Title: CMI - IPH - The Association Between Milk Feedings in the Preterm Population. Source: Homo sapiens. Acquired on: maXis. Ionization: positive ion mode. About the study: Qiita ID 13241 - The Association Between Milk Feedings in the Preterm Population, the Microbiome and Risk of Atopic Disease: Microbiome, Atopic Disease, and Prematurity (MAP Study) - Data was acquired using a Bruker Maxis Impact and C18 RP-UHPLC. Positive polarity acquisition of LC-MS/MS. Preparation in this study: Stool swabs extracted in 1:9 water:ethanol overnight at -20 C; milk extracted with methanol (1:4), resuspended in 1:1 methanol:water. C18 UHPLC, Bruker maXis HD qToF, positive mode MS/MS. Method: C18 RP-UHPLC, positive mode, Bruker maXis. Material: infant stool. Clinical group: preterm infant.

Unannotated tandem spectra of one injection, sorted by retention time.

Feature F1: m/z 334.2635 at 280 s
M/Z,abundance
105.036,13.3
143.022,3.5
149.061,55.3
150.066,5.7
170.157,5.1
184.171,100.0
185.176,6.1

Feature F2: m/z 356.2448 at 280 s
M/Z,abundance
105.034,10.0
123.082,4.1
139.008,9.6
163.076,12.2
163.111,4.6
173.049,4.8
197.015,4.5
209.083,5.8
356.245,100.0

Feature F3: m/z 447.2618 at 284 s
M/Z,abundance
123.081,4.5
125.100,4.9
131.004,3.4
139.009,5.4
149.026,4.2
157.018,4.8
160.991,4.8
193.050,6.7
211.136,7.7
233.077,7.2
237.074,5.0
261.133,5.3
319.248,3.9
337.255,5.6
429.127,3.9
444.299,100.0
445.301,44.4
447.262,62.6

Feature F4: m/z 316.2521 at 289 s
M/Z,abundance
60.084,1.6
85.030,100.0
86.033,3.4
95.086,2.3
105.035,14.7
106.041,1.2
129.081,1.8
137.134,1.1
144.104,10.5
149.061,28.9
150.065,4.2
155.145,4.6
173.155,2.1
257.177,7.7
258.178,1.4
316.251,19.5

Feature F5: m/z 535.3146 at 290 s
M/Z,abundance
123.043,4.8
137.060,1.4
139.009,1.3
149.060,2.3
157.019,1.4
179.004,1.4
179.069,1.5
179.109,1.4
181.086,1.5
195.090,1.4
197.080,1.8
211.136,19.5
212.138,1.7
233.080,1.5
349.194,3.3
532.352,100.0
533.355,43.7
535.315,53.8

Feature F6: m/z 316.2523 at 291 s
M/Z,abundance
85.030,68.6
86.033,9.8
91.055,4.2
105.035,64.3
123.081,5.0
144.105,9.5
149.015,4.0
149.061,100.0
150.067,17.7
195.071,4.3
257.178,6.0
316.252,17.6

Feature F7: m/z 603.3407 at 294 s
M/Z,abundance
133.086,3.9
137.060,1.8
139.009,1.9
143.109,41.7
144.111,2.1
169.087,1.8
179.109,1.9
209.083,3.0
211.137,2.7
212.137,2.1
251.129,1.8
283.116,2.2
337.103,1.9
365.144,2.3
366.143,2.5
601.297,2.3
601.338,3.0
603.341,100.0

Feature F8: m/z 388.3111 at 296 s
M/Z,abundance
85.030,100.0
86.033,5.6
95.088,2.9
97.068,3.7
97.103,2.7
107.089,4.3
121.102,3.7
123.116,3.3
131.004,5.7
135.120,9.4
144.103,19.3
149.134,4.1
191.181,9.3
197.017,2.8
209.191,13.5
311.225,41.7
312.230,5.5
388.310,98.8

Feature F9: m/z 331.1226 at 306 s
M/Z,abundance
65.042,2.5
84.081,5.3
105.035,42.3
106.039,3.4
121.030,100.0
122.033,3.6
130.087,7.0
131.002,2.3
139.010,2.7
147.114,2.6
149.061,87.3
150.064,7.8
157.020,2.5
165.057,76.4
166.061,4.7

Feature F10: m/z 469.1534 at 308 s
M/Z,abundance
123.043,7.3
123.082,4.7
169.124,16.0
173.135,7.3
209.086,5.4
233.081,5.1
243.103,4.9
267.125,5.7
335.244,4.9
336.240,4.6
347.117,6.2
353.251,4.5
371.263,25.1
372.268,8.9
381.096,5.1
445.235,6.5
467.281,4.4
469.154,100.0

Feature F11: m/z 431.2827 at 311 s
M/Z,abundance
95.089,2.7
97.102,3.0
105.072,2.9
107.086,3.0
149.061,2.6
161.135,4.1
187.149,2.9
195.090,2.6
207.063,3.6
227.132,2.8
355.268,6.4
356.277,3.7
393.214,3.3
411.229,3.5
429.253,9.1
431.283,100.0

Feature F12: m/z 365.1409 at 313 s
M/Z,abundance
157.019,4.9
194.139,3.8
198.187,100.0
199.192,18.3
365.137,11.3

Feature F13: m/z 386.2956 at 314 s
M/Z,abundance
67.056,3.3
81.072,13.0
83.087,9.5
85.030,5.2
95.087,61.3
96.091,4.6
97.103,6.3
109.103,51.3
110.106,5.5
123.119,14.4
144.104,14.5
145.051,3.4
165.166,29.6
166.168,4.2
183.177,38.2
184.179,3.7
327.221,4.3
386.295,100.0

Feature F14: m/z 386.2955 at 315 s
M/Z,abundance
67.055,3.9
81.072,18.9
83.088,11.9
85.030,8.3
95.087,85.7
96.090,7.1
97.104,7.1
109.103,73.5
110.106,6.9
123.119,20.4
144.104,18.6
145.053,3.0
165.166,34.3
166.171,3.4
183.176,35.5
184.181,4.5
327.220,4.2
386.295,100.0

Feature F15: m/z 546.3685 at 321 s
M/Z,abundance
123.044,2.7
157.019,1.2
162.115,8.1
175.032,1.3
181.084,0.9
193.089,0.9
195.109,0.9
209.085,1.2
257.075,0.9
267.122,0.9
269.142,2.0
337.108,3.1
349.189,0.8
383.204,0.9
485.236,1.4
546.369,100.0

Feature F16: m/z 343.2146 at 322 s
M/Z,abundance
85.029,2.1
105.035,18.0
106.038,2.0
163.078,16.4
209.083,2.0
299.096,1.4
313.077,2.4
340.253,3.6
341.254,12.8
343.214,100.0

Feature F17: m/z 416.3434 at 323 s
M/Z,abundance
85.031,89.2
86.034,4.4
95.087,4.8
97.103,4.7
107.087,3.1
109.102,4.0
121.105,6.4
135.119,4.4
144.104,13.5
163.151,3.7
219.213,5.3
237.225,8.0
241.146,3.3
283.195,3.5
339.259,20.8
340.261,6.1
414.288,12.5
416.344,100.0

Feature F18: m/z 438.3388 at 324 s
M/Z,abundance
95.063,4.2
110.073,91.0
111.076,6.3
123.043,3.8
123.081,3.9
137.059,3.8
156.079,100.0
157.082,10.2
163.077,4.4
195.095,3.7
198.188,39.9
199.194,5.4
237.114,5.5
311.152,5.0
374.322,12.7
375.320,5.3
420.328,24.4
421.329,14.1

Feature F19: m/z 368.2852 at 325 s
M/Z,abundance
81.071,4.7
85.030,100.0
86.033,7.7
91.056,3.4
95.087,8.2
109.066,3.5
109.103,6.4
123.083,3.4
123.120,4.1
133.102,4.4
144.104,18.3
147.117,4.2
151.114,3.9
163.150,4.4
171.141,8.4
172.144,7.7
189.165,10.7
368.285,43.6

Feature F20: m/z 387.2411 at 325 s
M/Z,abundance
85.030,2.5
95.088,1.2
123.081,1.6
139.008,1.0
144.104,0.9
149.063,1.5
175.030,0.9
181.082,1.0
193.061,0.8
384.278,32.0
385.282,26.7
387.240,100.0

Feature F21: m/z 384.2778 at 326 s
M/Z,abundance
85.030,1.8
95.088,1.0
98.981,0.8
105.035,1.2
123.081,0.8
127.114,0.8
131.004,1.1
171.141,18.2
172.143,1.1
173.081,1.0
384.277,100.0

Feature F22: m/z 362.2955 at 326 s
M/Z,abundance
95.087,2.0
99.048,1.6
105.035,10.8
155.147,1.5
163.078,7.4
171.140,11.4
208.155,1.8
212.204,100.0
213.207,14.2
214.209,2.7

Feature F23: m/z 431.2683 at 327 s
M/Z,abundance
217.108,0.5
287.150,1.6
428.304,21.7
429.307,9.5
431.268,100.0

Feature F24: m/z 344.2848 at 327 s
M/Z,abundance
85.030,100.0
86.033,4.8
91.056,1.7
95.088,2.8
97.065,1.9
105.035,14.5
109.101,1.6
119.092,1.8
121.068,1.7
144.104,15.9
157.020,1.7
163.077,10.2
164.080,4.0
183.177,12.2
195.103,1.7
285.209,13.1
286.214,3.8
344.284,50.3

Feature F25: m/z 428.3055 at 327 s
M/Z,abundance
89.061,2.1
171.141,100.0
172.144,9.7
217.108,1.8
287.150,2.0
413.309,1.6
428.305,99.7

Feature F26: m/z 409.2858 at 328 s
M/Z,abundance
127.113,1.8
139.006,1.2
149.063,1.9
157.019,1.7
171.140,100.0
172.144,15.2
175.030,1.3
183.079,1.1
189.046,1.4
212.204,57.2
213.208,13.1
214.211,1.8

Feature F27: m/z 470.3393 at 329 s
M/Z,abundance
89.061,1.6
133.088,1.0
171.141,100.0
172.144,14.4
212.204,3.4

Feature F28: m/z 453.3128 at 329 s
M/Z,abundance
89.062,1.2
109.103,1.1
171.140,100.0
172.144,13.8
173.146,1.0
212.204,28.0
213.207,5.9

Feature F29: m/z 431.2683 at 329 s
M/Z,abundance
97.066,1.7
123.081,1.4
147.118,2.0
149.013,1.7
157.021,1.6
207.100,1.6
231.105,1.4
287.150,2.9
395.295,1.9
403.101,1.5
413.312,2.0
428.304,31.2
429.306,11.2
431.268,100.0

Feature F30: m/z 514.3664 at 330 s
M/Z,abundance
89.062,1.8
133.088,2.3
171.141,100.0
172.144,12.8
173.146,1.2
212.203,1.5

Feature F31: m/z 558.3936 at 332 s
M/Z,abundance
89.062,2.2
133.088,3.5
171.141,100.0
172.144,12.5
177.115,1.5

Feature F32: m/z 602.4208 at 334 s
M/Z,abundance
89.062,2.6
133.088,4.7
171.140,100.0
172.144,12.9
173.146,1.0
177.114,1.7
215.167,1.7

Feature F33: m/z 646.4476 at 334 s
M/Z,abundance
89.061,2.9
133.088,6.0
171.141,100.0
172.144,10.6
177.114,2.1
215.167,1.8
629.425,1.1
646.446,1.2

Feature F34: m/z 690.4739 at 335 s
M/Z,abundance
89.061,4.1
133.088,8.2
171.140,100.0
172.144,11.6
177.113,3.2
215.167,1.9
673.445,1.1
690.474,2.3

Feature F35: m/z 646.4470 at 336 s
M/Z,abundance
89.061,3.0
123.043,2.4
123.081,1.0
127.113,1.0
133.088,3.4
171.141,100.0
172.144,12.0
177.117,3.0
195.102,1.7
197.080,1.9
215.170,3.0
255.125,1.7
303.220,1.7
329.166,1.2
337.110,3.5
385.186,1.2
644.417,1.2
646.439,2.6

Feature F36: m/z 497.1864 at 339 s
M/Z,abundance
123.044,3.6
123.083,3.3
129.055,6.4
171.140,12.5
181.085,4.2
195.092,4.5
212.204,6.6
233.081,34.4
234.082,6.3
251.129,3.8
277.073,15.6
278.078,3.6
307.123,3.2
381.101,21.9
382.110,5.6
494.279,3.3
495.269,3.3
497.186,100.0

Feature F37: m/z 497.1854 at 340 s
M/Z,abundance
123.043,8.1
129.054,11.5
157.019,10.5
171.037,9.1
171.141,12.4
175.035,8.4
181.081,5.8
189.049,5.2
195.090,6.4
209.081,6.1
223.098,9.0
233.082,12.8
237.115,8.8
277.075,20.3
285.066,5.8
375.148,16.4
381.102,17.2
497.185,100.0

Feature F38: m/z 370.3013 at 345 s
M/Z,abundance
83.087,2.2
85.030,100.0
86.034,3.8
97.067,3.3
107.085,2.4
109.103,5.4
121.103,5.4
129.079,3.8
135.118,4.9
144.104,17.0
145.107,2.5
149.134,5.3
157.018,2.1
191.182,6.9
209.193,6.8
268.268,3.8
311.227,10.0
370.300,40.2

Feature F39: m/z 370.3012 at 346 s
M/Z,abundance
71.087,4.1
85.030,100.0
93.072,4.4
109.103,5.0
119.090,4.5
121.064,3.7
121.103,6.3
123.044,7.2
139.009,4.2
144.103,16.9
149.061,3.6
157.021,5.3
175.033,4.2
191.181,12.2
237.117,4.2
268.269,18.2
311.225,5.6
370.301,38.2

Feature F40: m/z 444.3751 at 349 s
M/Z,abundance
85.030,52.7
107.087,2.4
123.045,2.4
144.104,10.4
149.137,2.6
157.052,2.3
165.093,4.2
227.132,1.9
247.246,2.8
255.165,2.5
265.256,4.9
266.258,2.4
269.179,3.3
283.195,3.8
297.211,4.4
367.288,15.1
368.296,4.3
444.376,100.0

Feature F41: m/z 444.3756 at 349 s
M/Z,abundance
85.030,74.3
86.033,5.1
95.087,2.6
97.103,2.3
109.104,2.7
135.120,3.3
144.104,14.3
149.135,2.6
247.246,3.8
255.161,2.7
265.255,6.5
269.178,3.3
283.194,2.5
297.212,2.1
311.225,2.1
367.290,16.5
368.294,4.5
444.376,100.0

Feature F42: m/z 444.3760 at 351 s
M/Z,abundance
83.088,3.2
85.031,92.3
86.034,3.6
97.104,2.2
109.103,2.4
121.105,2.6
135.123,2.3
144.104,14.6
149.138,3.2
209.194,2.2
247.247,4.1
265.256,5.8
269.181,3.8
283.194,3.4
367.289,15.5
368.293,3.4
442.320,20.8
444.376,100.0

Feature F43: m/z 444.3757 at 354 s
M/Z,abundance
85.030,67.6
86.099,5.4
109.103,7.3
121.104,4.9
123.045,11.6
123.083,6.4
135.122,7.3
139.009,9.4
144.105,12.7
155.073,6.2
157.021,7.8
165.093,6.7
171.037,9.1
189.045,6.6
265.259,5.4
367.291,6.6
442.322,89.0
444.376,100.0

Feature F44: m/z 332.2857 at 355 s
M/Z,abundance
105.036,14.1
106.039,1.2
149.062,39.6
150.065,3.0
150.115,3.4
160.993,2.0
179.005,2.5
197.016,2.5
215.027,2.7
226.220,100.0
227.224,12.2
228.227,1.1

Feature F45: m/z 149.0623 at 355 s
M/Z,abundance
77.041,24.8
81.036,3.2
95.051,9.9
105.036,100.0
106.039,7.4
149.062,18.2

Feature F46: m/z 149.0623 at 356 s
M/Z,abundance
77.041,27.1
78.044,1.0
81.036,2.4
95.051,11.2
105.036,100.0
106.039,7.4
149.062,14.6

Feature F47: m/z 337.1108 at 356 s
M/Z,abundance
77.040,2.5
95.051,2.3
105.036,59.1
106.039,10.4
149.062,36.4
150.065,10.0
151.066,2.2
160.994,15.9
161.997,3.8
179.005,17.6
180.007,3.7
197.015,20.6
198.019,5.5
215.027,21.6
216.031,2.8
229.049,2.5
285.072,2.1
337.110,100.0

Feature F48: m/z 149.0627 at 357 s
M/Z,abundance
77.041,29.3
81.035,2.7
95.051,14.0
105.036,100.0
106.039,7.3
149.062,10.9

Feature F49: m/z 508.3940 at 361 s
M/Z,abundance
105.036,2.0
149.064,3.7
195.091,18.9
196.092,1.6
226.221,100.0
227.224,18.4
326.224,2.6
337.111,2.2
508.394,1.2

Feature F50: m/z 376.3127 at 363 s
M/Z,abundance
105.035,13.8
149.063,48.3
150.065,5.0
194.142,3.5
226.221,100.0
227.224,12.9
228.228,1.4

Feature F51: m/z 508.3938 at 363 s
M/Z,abundance
105.036,1.6
138.070,2.4
149.062,4.5
195.091,26.3
196.092,2.3
197.132,1.5
226.220,100.0
227.224,19.5
228.229,1.6
267.057,1.3
326.222,3.2
334.102,1.1
337.111,4.6

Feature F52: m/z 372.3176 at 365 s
M/Z,abundance
85.031,39.5
86.035,5.3
95.089,3.9
97.104,3.8
105.035,33.4
121.102,3.5
125.099,6.8
139.008,3.9
139.114,3.9
144.104,7.2
149.063,100.0
150.064,3.5
179.004,4.3
197.014,6.6
226.221,65.1
263.082,3.5
313.244,7.8
372.320,18.0

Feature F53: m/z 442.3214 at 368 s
M/Z,abundance
84.083,4.0
105.033,2.5
121.101,2.1
123.044,4.4
123.082,3.1
132.104,2.7
139.010,1.9
149.062,4.8
179.072,2.1
181.086,2.2
197.016,3.1
215.029,2.9
267.059,2.3
268.267,1.9
299.260,11.9
300.274,1.8
399.078,1.9
442.322,100.0

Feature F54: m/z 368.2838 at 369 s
M/Z,abundance
86.098,6.9
95.088,5.4
98.986,12.6
105.036,4.5
107.088,3.8
123.083,9.4
149.062,7.7
199.173,48.4
200.175,8.3
366.143,4.1
368.283,100.0

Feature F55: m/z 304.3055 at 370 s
M/Z,abundance
65.042,1.0
91.056,100.0
92.060,7.3
199.174,1.2
212.241,95.8
213.243,11.4
240.236,1.7
304.305,68.3

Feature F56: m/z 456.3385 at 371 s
M/Z,abundance
85.104,1.1
95.088,0.7
123.045,1.9
123.082,1.0
137.062,1.1
139.009,1.0
149.062,1.4
157.021,0.7
179.070,0.8
197.016,0.7
199.173,32.5
200.175,4.8
209.091,0.6
209.118,0.7
217.105,1.4
287.154,1.0
385.345,1.0
456.338,100.0

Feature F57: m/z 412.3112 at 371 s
M/Z,abundance
84.082,2.6
95.087,2.2
97.068,1.5
123.043,1.6
123.084,1.5
130.090,3.2
139.010,1.5
179.070,1.7
197.018,1.4
199.173,67.8
200.176,7.5
223.099,2.0
243.125,2.4
412.310,100.0

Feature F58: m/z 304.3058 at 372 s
M/Z,abundance
91.057,100.0
92.060,6.3
199.173,1.6
207.057,1.2
212.241,89.2
213.244,8.9
304.305,61.6

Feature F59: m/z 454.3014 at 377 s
M/Z,abundance
71.087,4.2
85.104,6.4
95.086,4.0
97.066,3.1
109.104,3.0
123.083,2.9
139.010,4.7
199.173,15.0
209.081,3.3
237.115,2.7
239.244,3.1
257.250,7.9
282.283,17.2
283.290,5.1
311.263,2.7
313.279,100.0
314.283,27.0
315.284,5.0

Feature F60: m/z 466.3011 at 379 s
M/Z,abundance
84.082,4.1
97.067,5.0
99.046,4.6
107.088,4.3
123.047,5.0
139.010,5.7
149.135,5.7
157.019,4.2
163.077,5.6
175.033,5.7
179.074,5.0
199.171,4.6
251.244,5.8
294.286,15.4
295.289,4.4
325.280,100.0
326.285,29.0
464.310,4.8

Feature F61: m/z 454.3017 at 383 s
M/Z,abundance
71.087,1.2
85.104,2.1
95.088,2.2
98.986,2.8
109.103,2.4
155.013,4.5
173.025,1.4
216.066,1.4
239.243,3.4
257.254,1.5
282.284,22.5
283.289,4.8
313.280,100.0
314.283,24.5
315.286,2.4
393.249,1.5

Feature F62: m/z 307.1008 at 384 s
M/Z,abundance
105.036,26.5
107.087,6.1
109.031,14.7
135.086,6.3
137.100,5.8
139.009,5.1
149.064,10.4
163.077,23.4
163.115,5.1
165.094,100.0
213.244,6.5
263.210,5.0

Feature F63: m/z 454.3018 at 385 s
M/Z,abundance
71.088,2.6
81.072,2.0
83.088,1.6
85.103,1.8
95.088,3.0
98.986,3.4
109.103,2.4
155.014,3.9
173.024,2.1
198.058,1.1
216.068,1.7
239.242,2.2
257.253,1.9
282.285,28.9
283.287,5.7
313.280,100.0
314.283,22.9
315.286,3.2

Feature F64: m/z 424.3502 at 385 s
M/Z,abundance
83.087,5.6
85.031,88.9
86.034,8.6
95.088,5.9
97.104,3.7
107.088,3.4
109.104,8.2
123.083,3.8
123.119,6.7
133.103,4.8
144.106,16.1
147.120,6.3
237.113,3.5
241.149,4.3
245.230,3.7
263.241,4.6
281.181,4.4
424.349,100.0

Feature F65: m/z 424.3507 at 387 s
M/Z,abundance
81.072,3.3
83.088,4.8
85.031,96.8
86.034,4.2
95.087,7.5
97.103,2.5
109.103,2.3
133.104,3.9
135.119,2.5
144.105,16.3
145.108,2.7
147.120,5.1
151.150,2.4
157.052,3.7
161.134,3.2
245.230,2.9
263.243,2.6
424.350,100.0

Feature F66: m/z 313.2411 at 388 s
M/Z,abundance
77.040,1.4
81.072,1.5
91.056,2.4
105.036,37.8
106.039,1.4
123.045,1.4
123.089,1.4
125.063,1.8
149.062,61.6
150.067,2.9
157.020,2.0
175.033,1.6
226.217,2.9
313.241,100.0

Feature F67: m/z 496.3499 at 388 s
M/Z,abundance
84.083,1.3
86.098,5.0
104.109,21.8
105.112,2.6
125.002,6.9
163.017,1.3
166.066,1.5
184.077,100.0
185.080,7.3
253.114,1.0
258.115,3.4
269.213,1.4
313.279,5.7
322.319,1.0
419.261,1.2
478.338,4.5
479.340,2.1
496.349,12.7

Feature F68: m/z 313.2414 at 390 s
M/Z,abundance
77.041,4.7
105.036,41.0
106.039,2.6
121.104,2.4
123.082,2.9
149.062,83.1
150.066,6.8
179.007,2.9
181.085,2.2
197.018,2.6
215.024,4.2
245.071,1.9
313.241,100.0

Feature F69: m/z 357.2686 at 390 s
M/Z,abundance
95.088,0.5
105.036,26.2
106.040,1.4
133.063,0.5
163.078,19.2
164.083,1.6
179.005,1.0
215.029,0.7
357.268,100.0

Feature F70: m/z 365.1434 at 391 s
M/Z,abundance
78.044,0.6
86.098,1.1
105.036,17.7
106.040,4.3
127.113,0.7
139.010,0.7
155.147,0.6
160.996,1.3
163.080,2.8
164.083,0.9
175.033,0.8
179.004,3.3
180.009,1.3
197.018,3.2
215.026,4.5
216.029,0.7
243.101,0.7
365.143,100.0

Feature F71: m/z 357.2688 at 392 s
M/Z,abundance
105.035,52.2
106.039,2.1
109.104,1.4
116.036,1.7
121.104,1.3
133.062,1.4
135.118,1.3
139.078,1.3
163.078,41.0
164.083,3.3
169.024,1.5
197.014,1.8
215.026,3.0
242.254,2.3
357.269,100.0

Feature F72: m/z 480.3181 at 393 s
M/Z,abundance
83.087,2.2
97.103,4.3
105.036,3.6
109.103,2.4
121.104,3.2
135.122,2.6
149.062,8.8
151.150,1.9
155.014,2.4
226.222,1.7
233.082,5.7
265.259,2.0
308.301,100.0
309.305,25.5
310.303,2.2
339.296,68.5
340.299,17.5
341.300,2.8

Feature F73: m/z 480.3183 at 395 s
M/Z,abundance
95.089,4.0
109.105,2.6
121.064,2.2
123.044,2.8
135.121,4.4
149.062,14.1
155.013,2.6
163.079,2.7
179.005,1.9
226.220,2.0
233.085,10.4
273.115,6.3
308.301,100.0
309.303,26.0
310.303,3.3
339.297,29.9
340.298,9.0
407.060,1.9

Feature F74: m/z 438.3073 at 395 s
M/Z,abundance
89.063,6.6
105.035,6.2
123.046,7.1
123.081,8.2
137.057,5.0
139.008,5.6
155.014,4.9
163.078,6.8
171.033,4.9
221.117,7.0
266.289,100.0
267.293,16.0
284.299,27.0
438.304,6.9
